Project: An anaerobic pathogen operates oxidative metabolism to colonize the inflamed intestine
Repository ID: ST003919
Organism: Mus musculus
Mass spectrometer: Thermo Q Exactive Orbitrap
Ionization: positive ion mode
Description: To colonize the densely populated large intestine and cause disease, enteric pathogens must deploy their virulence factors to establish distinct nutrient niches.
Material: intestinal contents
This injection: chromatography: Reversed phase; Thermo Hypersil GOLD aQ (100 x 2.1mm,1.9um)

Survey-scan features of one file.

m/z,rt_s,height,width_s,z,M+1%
464.283,791,1.1e6,2,1,28
500.304,791,1.0e6,2,1,32
74.096,792,1.5e6,1,-,-
74.096,794,1.4e6,2,-,-
615.234,794,1.1e6,2,1,38
191.164,794,1.0e6,4,1,11
876.944,795,1.1e6,2,2,96
1048.617,795,1.5e6,2,1,71
1031.590,796,5.5e6,2,1,52
480.278,796,3.6e6,3,1,29
74.096,796,1.3e6,2,-,-
462.267,796,1.9e6,3,1,27
561.357,796,1.5e6,3,1,35
538.281,796,3.2e6,4,1,29
118.086,797,2.7e6,1,-,-
74.096,797,1.4e6,1,-,-
84.081,798,9.4e6,2,-,-
974.495,798,9.1e5,2,1,51
84.081,801,9.4e6,2,-,-
84.081,801,8.9e6,1,-,-
504.263,802,3.1e6,2,1,27
326.233,803,9.0e5,3,1,21
74.096,804,1.5e6,8,-,-
347.243,804,2.7e6,3,1,21
364.269,804,2.3e6,3,1,19
392.301,804,1.6e6,3,1,21
369.225,804,1.6e6,3,1,19
118.086,805,2.5e6,2,-,-
84.081,807,8.3e6,1,-,-
84.081,808,9.3e6,1,-,-
118.086,811,2.4e6,1,-,-
205.144,813,8.8e5,4,1,12
118.086,813,2.5e6,3,-,-
307.144,814,1.7e6,3,1,23
74.096,815,2.4e6,3,-,-
378.321,815,8.9e6,2,1,21
355.245,815,3.6e6,2,1,19
957.505,815,1.9e6,3,1,53
297.242,815,2.2e6,3,1,21
315.253,815,1.9e6,2,1,19
350.290,815,1.6e6,2,1,21
83.061,816,2.1e6,7,-,-
279.232,816,1.2e6,3,1,18
118.086,816,2.7e6,3,-,-
413.266,816,1.4e6,3,-,-
373.274,816,7.8e6,3,1,27
355.263,816,2.4e6,3,1,25
994.522,816,1.7e6,2,1,64
426.321,816,1.4e6,3,1,29
118.086,817,2.7e6,3,-,-
74.096,818,2.5e6,6,-,-
84.081,818,8.7e6,1,-,-
289.249,818,6.4e6,3,1,17
226.180,818,5.2e6,3,1,14
266.173,818,1.2e6,3,1,15
214.180,819,2.8e6,5,-,-
259.238,820,1.3e6,7,1,16
118.086,820,2.7e6,1,-,-
214.180,820,2.7e6,3,-,-
857.447,820,1.3e6,3,2,88
83.061,822,1.7e6,7,-,-
74.096,822,2.3e6,2,-,-
84.081,823,8.8e6,1,-,-
337.155,823,1.9e6,3,1,23
246.243,824,1.4e6,3,1,15
74.096,824,1.7e6,2,-,-
83.061,826,1.5e6,2,-,-
74.096,827,1.7e6,2,-,-
193.159,827,1.5e6,3,1,13
84.081,829,8.9e6,1,-,-
74.096,829,1.6e6,2,-,-
84.081,829,9.4e6,1,-,-
74.096,830,1.6e6,3,-,-
376.306,830,1.5e6,3,1,22
348.274,830,3.5e6,3,1,20
589.164,832,3.4e6,2,1,35
262.238,834,1.4e6,3,1,15
84.081,834,8.8e6,1,-,-
118.086,834,2.3e6,2,-,-
74.096,835,1.9e6,5,-,-
84.081,836,8.6e6,1,-,-
269.081,836,2.1e6,3,1,16
74.096,839,2.4e6,2,-,-
84.081,839,8.7e6,1,-,-
84.081,840,8.9e6,3,1,0
74.096,840,4.8e6,2,1,5
118.086,842,2.5e6,2,-,-
84.081,843,9.0e6,3,-,-
84.081,845,9.3e6,2,-,-
373.274,845,1.9e6,2,1,27
299.091,846,1.4e6,3,1,17
118.086,847,2.6e6,1,-,-
517.331,847,6.3e6,2,1,27
83.061,847,1.8e6,24,-,-
84.081,848,9.3e6,1,-,-
118.086,848,2.6e6,1,-,-
326.233,848,1.1e6,3,1,20
84.081,852,9.2e6,1,-,-
424.306,852,1.8e6,3,1,26
84.081,853,9.0e6,1,-,-
517.331,854,1.5e6,2,1,27
83.061,855,1.9e6,5,-,-
118.086,856,2.9e6,2,-,-
407.279,856,1.5e6,2,1,27
817.582,856,7.4e6,2,1,54
379.295,856,5.5e6,2,1,23
472.303,856,1.2e6,2,1,33
355.263,857,2.1e6,2,1,27
305.175,857,1.2e6,3,1,24
83.061,857,1.9e6,7,-,-
74.096,858,1.9e6,7,-,-
118.086,858,3.0e6,3,-,-
383.327,858,1.5e6,2,1,23
84.081,858,8.5e6,1,-,-
74.096,859,1.7e6,4,-,-
84.081,859,8.3e6,1,-,-
84.081,860,8.2e6,1,-,-
361.285,860,9.3e5,3,1,22
84.081,860,8.7e6,1,-,-
118.086,862,2.7e6,4,-,-
84.081,863,8.6e6,3,-,-
74.096,863,1.7e6,2,-,-
84.081,864,8.7e6,3,-,-
118.086,864,2.5e6,1,-,-
553.294,864,1.2e6,2,1,30
118.086,866,2.6e6,3,-,-
84.081,866,8.9e6,1,1,0
84.081,867,7.9e6,1,1,0
84.081,867,9.1e6,3,-,-
118.086,869,2.6e6,2,-,-
118.086,869,2.5e6,1,-,-
74.096,870,1.7e6,2,-,-
118.086,870,2.5e6,1,-,-
83.061,871,1.8e6,2,-,-
74.096,871,1.6e6,2,-,-
158.154,872,4.4e6,4,1,11
84.081,873,9.2e6,2,-,-
84.081,873,8.9e6,1,-,-
118.086,874,2.4e6,4,-,-
250.178,875,2.7e6,6,1,15
158.154,876,8.8e5,4,-,-
273.254,877,7.9e6,9,1,16
279.093,877,4.9e6,3,1,20
74.096,878,2.0e6,4,-,-
84.081,879,9.4e6,2,-,-
118.086,880,2.6e6,2,-,-
83.061,880,1.9e6,13,-,-
959.521,880,3.7e6,3,1,53
118.086,880,2.6e6,6,-,-
74.096,880,1.9e6,2,-,-
84.081,881,7.8e6,1,-,-
74.096,882,1.9e6,3,-,-
84.081,885,8.7e6,2,-,-
118.086,887,2.8e6,2,-,-
84.081,888,8.8e6,2,1,7
300.217,888,2.2e6,3,1,15
255.159,888,1.3e6,3,1,14
441.373,888,1.3e6,4,1,30
272.186,888,1.6e6,4,1,16
118.086,888,3.0e6,2,-,-
118.086,889,2.8e6,2,-,-
426.321,890,3.3e6,2,1,24
373.273,890,1.0e6,2,1,27
965.508,890,2.1e6,4,1,50
104.834,890,1.1e6,3,-,-
83.061,891,2.1e6,9,-,-
74.096,891,2.6e6,7,-,-
616.177,891,1.4e6,3,1,39
424.306,891,1.1e6,3,1,27
84.081,892,9.2e6,2,-,-
235.169,892,9.4e5,1,-,-
84.081,893,9.2e6,1,-,-
235.169,893,2.3e6,3,1,17
74.096,894,2.2e6,2,-,-
443.257,895,1.2e6,3,1,23
118.086,896,2.8e6,4,-,-
355.263,896,9.0e6,3,1,24
391.284,896,2.5e6,3,1,27
319.190,896,2.1e6,3,1,21
468.332,896,8.7e5,3,1,30
80.050,896,8.6e5,15,-,-
817.582,896,8.9e6,2,1,53
839.564,896,4.3e6,2,1,52
83.061,896,2.8e6,4,1,6
431.277,896,1.6e6,3,1,22
924.542,896,9.5e5,2,1,56
90.526,896,8.7e5,2,-,-
862.640,897,1.6e6,3,1,59
74.096,897,3.4e6,5,-,-
118.086,898,2.7e6,3,-,-
546.310,898,8.6e5,2,1,29
84.081,899,8.9e6,1,-,-
74.096,901,3.1e6,5,-,-
118.086,901,2.7e6,2,-,-
83.061,901,2.1e6,11,-,-
913.515,901,8.2e6,3,1,53
441.373,901,2.4e6,3,1,35
423.362,901,1.6e6,3,1,31
635.415,901,9.2e5,3,1,40
767.457,901,8.6e5,3,1,44
118.086,901,2.8e6,1,-,-
599.394,901,9.7e5,3,1,44
617.405,901,8.9e5,3,1,37
935.497,902,1.1e6,3,-,-
358.259,903,1.9e6,2,1,19
797.468,904,5.5e6,3,1,45
118.086,904,2.5e6,3,-,-
819.450,904,1.0e6,3,1,45
74.096,905,3.2e6,4,-,-
84.081,905,9.1e6,1,-,-
84.081,906,9.2e6,1,-,-
74.096,908,3.2e6,2,-,-
84.081,908,9.1e6,2,-,-
343.295,909,3.3e6,3,1,21
118.086,909,2.5e6,3,-,-
230.248,909,1.4e6,2,1,15
285.076,909,9.8e5,3,1,18
118.086,910,2.2e6,2,-,-
74.096,911,2.9e6,4,-,-
767.457,912,1.6e6,3,1,47
118.086,912,2.4e6,2,1,6
290.269,912,7.2e6,2,1,17
118.086,912,2.3e6,2,1,6
84.081,914,9.0e6,3,-,-
118.086,915,2.3e6,2,-,-
74.096,915,4.2e6,2,1,6
432.238,915,2.0e6,3,1,25
404.207,915,9.3e5,3,1,22
84.081,916,8.8e6,1,-,-
84.081,917,8.9e6,1,-,-
74.096,917,2.6e6,2,-,-
118.086,917,2.4e6,4,-,-
83.061,918,1.9e6,4,-,-
288.253,918,9.0e5,3,1,17
83.061,920,2.0e6,3,-,-
84.081,921,9.2e6,2,-,-
84.081,923,8.5e6,1,-,-
118.086,923,2.4e6,6,-,-
84.081,924,8.6e6,1,-,-
83.061,924,1.9e6,3,-,-
80.050,924,8.7e5,7,-,-
118.086,924,2.2e6,2,-,-
83.061,925,1.7e6,1,-,-
74.096,925,2.3e6,9,-,-
118.086,926,2.2e6,2,-,-
84.081,926,9.2e6,3,-,-
364.212,926,2.0e6,3,1,20
336.180,926,1.5e6,3,1,19
319.154,926,9.0e5,3,1,20
488.275,928,2.7e6,3,1,29
84.081,928,8.7e6,1,1,0
533.333,928,9.5e5,3,1,31
84.081,929,9.2e6,2,-,-
83.061,929,2.0e6,5,-,-
84.081,929,8.2e6,1,-,-
84.081,930,8.9e6,1,1,0
74.096,930,2.0e6,1,-,-
83.061,930,1.7e6,2,-,-
90.526,931,8.7e5,2,-,-
84.081,931,8.8e6,1,1,0
172.170,931,1.1e6,1,-,-
74.096,931,1.6e6,1,-,-
84.081,932,8.4e6,1,-,-
84.081,932,8.7e6,3,-,-
172.170,932,1.4e6,2,1,11
83.061,934,1.8e6,3,-,-
118.086,934,2.4e6,11,-,-
214.253,935,1.3e6,3,1,15
84.081,935,8.1e6,2,-,-
74.096,937,1.9e6,1,-,-
83.061,937,1.6e6,2,-,-
84.081,937,8.4e6,2,-,-
74.096,937,2.0e6,1,-,-
83.061,937,1.8e6,2,-,-
118.086,938,2.2e6,2,-,-
272.258,939,1.0e6,3,1,16
84.081,939,8.1e6,1,-,-
84.081,939,8.2e6,1,-,-
84.081,940,8.2e6,1,-,-
84.081,940,8.8e6,2,-,-
83.061,941,1.8e6,1,-,-
74.096,941,1.9e6,5,-,-
230.248,942,7.1e6,3,1,15
83.061,942,1.9e6,4,-,-
74.096,942,1.8e6,1,-,-
84.081,944,8.1e6,1,-,-
118.086,944,2.3e6,1,-,-
84.081,945,8.5e6,2,-,-
84.081,945,8.3e6,2,1,0
118.086,946,2.4e6,2,-,-
74.096,946,1.9e6,2,-,-
90.526,947,8.3e5,2,-,-
84.081,948,7.8e6,1,-,-
83.061,948,1.7e6,2,-,-
84.081,948,8.0e6,1,-,-
84.081,949,8.3e6,2,-,-
118.086,949,2.3e6,2,-,-
74.096,949,2.2e6,2,-,-
83.061,949,1.9e6,2,-,-
118.086,950,2.2e6,1,-,-
83.061,950,1.7e6,2,-,-
84.081,951,9.1e6,1,-,-
74.096,951,2.1e6,4,-,-
83.061,951,2.0e6,3,-,-
87.081,951,8.3e5,55,-,-
84.081,952,9.2e6,1,-,-
80.050,952,9.4e5,30,-,-
84.081,953,8.3e6,1,-,-
84.081,953,7.9e6,1,-,-
84.081,955,8.2e6,3,-,-
83.061,955,1.7e6,1,-,-
118.086,956,2.4e6,1,-,-
118.086,957,2.4e6,1,-,-
74.096,958,2.2e6,7,-,-
83.061,958,1.8e6,2,-,-
118.086,959,2.4e6,2,-,-
83.061,959,1.9e6,1,-,-
118.086,960,2.3e6,1,-,-
84.081,960,8.7e6,4,-,-
83.061,960,2.0e6,7,-,-
84.081,961,8.2e6,1,-,-
84.081,962,7.6e6,1,-,-
84.081,963,8.2e6,2,-,-
118.086,963,2.2e6,2,-,-
80.050,964,9.1e5,11,-,-
84.081,965,8.1e6,3,-,-
74.096,965,2.4e6,3,-,-
84.081,967,7.8e6,3,-,-
118.086,967,2.3e6,3,-,-
460.269,967,8.9e5,3,1,28
84.081,969,8.2e6,1,-,-
74.096,969,2.7e6,6,-,-
80.050,969,1.0e6,5,-,-
118.086,970,2.4e6,3,-,-
84.081,971,7.8e6,3,-,-
80.050,972,9.2e5,1,-,-
84.081,973,8.2e6,2,-,-
83.061,973,1.8e6,2,-,-
302.305,974,2.9e6,3,1,20
84.081,974,8.1e6,3,-,-
83.061,975,1.8e6,2,-,-
80.050,975,9.7e5,4,-,-
84.081,976,8.0e6,1,1,0
118.086,977,2.4e6,2,-,-
80.050,977,9.8e5,2,-,-
74.096,977,2.7e6,3,-,-
84.081,977,7.7e6,2,1,0
84.081,978,7.9e6,3,-,-
80.050,978,9.8e5,7,-,-
318.300,978,9.4e5,3,1,19
74.096,980,2.8e6,1,-,-
84.081,980,7.3e6,1,1,0
74.096,980,3.2e6,1,-,-
84.081,981,7.5e6,2,-,-
74.096,982,3.7e6,2,-,-
84.081,982,7.5e6,2,-,-
84.081,983,7.6e6,1,-,-
74.096,983,3.9e6,2,-,-
118.086,983,2.4e6,1,-,-
84.081,983,8.0e6,1,-,-
118.086,983,2.3e6,1,-,-
118.086,984,2.3e6,3,-,-
74.096,986,3.9e6,2,-,-
83.061,986,2.1e6,2,-,-
84.081,986,8.2e6,3,-,-
74.096,986,3.5e6,2,-,-
288.253,986,2.1e6,3,1,15
371.327,986,1.2e6,3,1,23
84.081,987,8.0e6,1,-,-
84.081,987,7.7e6,2,-,-
330.264,988,1.0e6,14,1,19
83.061,989,1.6e6,1,-,-
84.081,989,7.7e6,1,-,-
74.096,989,3.6e6,1,-,-
84.081,990,7.6e6,1,-,-
118.086,990,2.3e6,2,-,-
84.081,990,7.4e6,1,-,-
74.096,990,3.5e6,3,-,-
84.081,991,7.9e6,2,1,0
84.081,992,7.3e6,1,1,0
249.185,992,9.0e5,3,1,18
87.081,993,8.8e5,17,-,-
500.277,993,1.5e6,3,1,26
92.037,994,9.0e5,24,-,-
83.061,994,2.1e6,2,-,-
74.096,994,3.7e6,6,-,-
80.050,994,1.0e6,7,-,-
84.081,994,8.1e6,3,-,-
118.086,995,2.1e6,2,-,-
84.081,997,8.2e6,2,-,-
300.290,998,2.9e6,3,1,19
74.096,998,3.8e6,2,-,-
118.086,998,2.4e6,1,-,-
83.061,998,2.1e6,6,-,-
426.261,998,1.4e6,2,1,20
84.081,999,8.0e6,2,-,-
118.086,999,2.0e6,2,-,-
74.096,1000,3.7e6,3,-,-
118.086,1002,2.0e6,2,-,-
84.081,1002,7.7e6,3,-,-
